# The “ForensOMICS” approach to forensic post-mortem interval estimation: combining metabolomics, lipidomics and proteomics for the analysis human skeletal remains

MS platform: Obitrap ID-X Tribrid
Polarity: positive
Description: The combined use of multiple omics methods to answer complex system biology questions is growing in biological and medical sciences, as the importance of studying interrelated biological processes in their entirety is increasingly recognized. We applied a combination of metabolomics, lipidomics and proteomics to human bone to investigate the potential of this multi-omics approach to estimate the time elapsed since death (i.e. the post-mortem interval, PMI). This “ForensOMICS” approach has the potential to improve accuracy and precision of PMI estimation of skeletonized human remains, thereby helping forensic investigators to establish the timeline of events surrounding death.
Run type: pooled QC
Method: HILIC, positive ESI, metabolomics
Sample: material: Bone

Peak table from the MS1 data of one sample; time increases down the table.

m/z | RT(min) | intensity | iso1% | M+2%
189.1228 | 9.76 | 6.0e4 | - | -
418.2056 | 9.77 | 7.2e4 | - | -
350.1793 | 9.78 | 7.4e4 | - | -
336.1632 | 9.78 | 6.4e4 | - | -
176.0400 | 9.79 | 3.8e5 | 4 | -
407.2007 | 9.79 | 1.5e5 | - | -
133.0733 | 9.79 | 1.1e5 | - | -
329.0911 | 9.79 | 1.1e5 | - | -
534.2634 | 9.79 | 9.0e4 | 20 | -
260.1597 | 9.79 | 7.6e4 | - | -
455.3082 | 9.79 | 6.2e4 | - | -
397.0789 | 9.79 | 5.8e4 | - | -
508.3245 | 9.79 | 5.6e4 | 66 | -
490.2375 | 9.80 | 3.1e5 | 21 | -
130.1586 | 9.80 | 2.9e5 | - | -
476.3054 | 9.80 | 2.0e5 | - | -
792.0592 | 9.80 | 1.3e5 | 51 | -
114.0657 | 9.80 | 1.3e5 | - | -
645.4639 | 9.80 | 1.2e5 | 39 | -
298.9802 | 9.80 | 1.1e5 | - | -
505.3886 | 9.80 | 1.1e5 | - | -
689.4898 | 9.80 | 1.0e5 | - | -
393.1854 | 9.80 | 9.6e4 | - | -
307.1091 | 9.80 | 9.5e4 | - | -
173.4585 | 9.80 | 9.0e4 | - | -
581.3139 | 9.80 | 8.0e4 | - | -
696.4356 | 9.80 | 7.9e4 | - | -
775.4826 | 9.80 | 7.5e4 | - | -
481.2606 | 9.80 | 6.7e4 | - | -
821.5675 | 9.80 | 6.0e4 | 72 | -
561.2738 | 9.80 | 6.0e4 | - | -
857.5963 | 9.80 | 5.7e4 | 32 | -
370.2081 | 9.80 | 5.6e4 | - | -
258.9877 | 9.80 | 5.5e4 | - | -
652.3513 | 9.80 | 5.4e4 | - | -
442.2406 | 9.80 | 5.1e4 | - | -
244.1283 | 9.81 | 2.8e5 | 13 | -
468.2557 | 9.81 | 7.6e4 | - | -
322.1475 | 9.82 | 3.1e5 | 9 | -
341.1811 | 9.82 | 2.9e5 | 19 | -
659.4797 | 9.82 | 2.6e5 | 64 | -
615.4533 | 9.82 | 2.3e5 | 74 | -
681.4921 | 9.82 | 2.3e5 | 70 | -
593.4404 | 9.82 | 2.2e5 | 28 | -
704.0073 | 9.82 | 1.9e5 | 14 | -
210.0842 | 9.82 | 1.8e5 | - | -
725.5186 | 9.82 | 1.8e5 | 48 | -
747.5319 | 9.82 | 1.7e5 | - | -
549.4144 | 9.82 | 1.6e5 | 25 | -
188.1023 | 9.82 | 1.5e5 | - | -
527.4012 | 9.82 | 1.4e5 | 20 | -
601.4377 | 9.82 | 1.3e5 | 67 | -
571.9290 | 9.82 | 1.3e5 | - | -
711.5029 | 9.82 | 1.2e5 | 37 | -
312.0145 | 9.82 | 1.2e5 | - | -
579.4246 | 9.82 | 1.2e5 | - | -
557.4115 | 9.82 | 1.1e5 | 65 | -
623.9526 | 9.82 | 1.0e5 | - | -
295.1368 | 9.82 | 9.7e4 | - | -
667.9791 | 9.82 | 8.8e4 | - | -
244.0273 | 9.82 | 7.0e4 | - | -
563.0670 | 9.82 | 6.9e4 | - | -
577.7425 | 9.82 | 6.2e4 | 124 | -
305.1561 | 9.82 | 5.8e4 | - | -
305.9977 | 9.82 | 5.7e4 | - | -
301.2337 | 9.82 | 5.6e4 | - | -
816.6386 | 9.82 | 5.4e4 | - | -
161.0915 | 9.82 | 5.3e4 | - | -
507.2549 | 9.82 | 5.3e4 | - | -
522.9996 | 9.82 | 5.2e4 | - | -
300.1656 | 9.84 | 1.4e5 | - | -
315.1653 | 9.86 | 5.7e4 | - | -
489.2420 | 9.89 | 1.5e5 | - | -
467.2602 | 9.89 | 9.3e4 | - | -
239.1107 | 9.89 | 9.3e4 | - | -
535.2582 | 9.89 | 9.1e4 | - | -
336.1632 | 9.89 | 7.7e4 | - | -
362.9256 | 9.89 | 6.0e4 | - | -
371.2035 | 9.89 | 5.7e4 | - | -
463.2268 | 9.89 | 5.1e4 | - | -
226.9508 | 9.91 | 2.8e5 | - | -
430.9127 | 9.91 | 6.6e4 | - | -
259.1391 | 9.92 | 7.1e4 | - | -
299.1703 | 9.93 | 8.9e4 | - | -
126.0545 | 9.94 | 3.4e5 | - | -
281.1212 | 9.94 | 8.9e4 | - | -
469.2396 | 9.94 | 7.2e4 | - | -
174.7933 | 9.94 | 6.8e4 | - | -
777.5418 | 9.94 | 5.1e4 | 49 | -
158.9635 | 9.95 | 9.9e4 | - | -
734.0178 | 9.95 | 6.8e4 | - | -
321.1523 | 9.97 | 5.4e4 | - | -
118.0858 | 9.98 | 4.1e5 | - | -
168.0738 | 9.98 | 2.8e5 | - | -
703.5056 | 9.98 | 2.3e5 | 37 | -
144.9816 | 9.98 | 2.2e5 | - | -
287.2182 | 9.98 | 2.0e5 | - | -
432.2793 | 9.98 | 2.0e5 | - | -
393.1856 | 9.98 | 1.8e5 | 12 | -
571.4271 | 9.98 | 1.7e5 | 26 | -
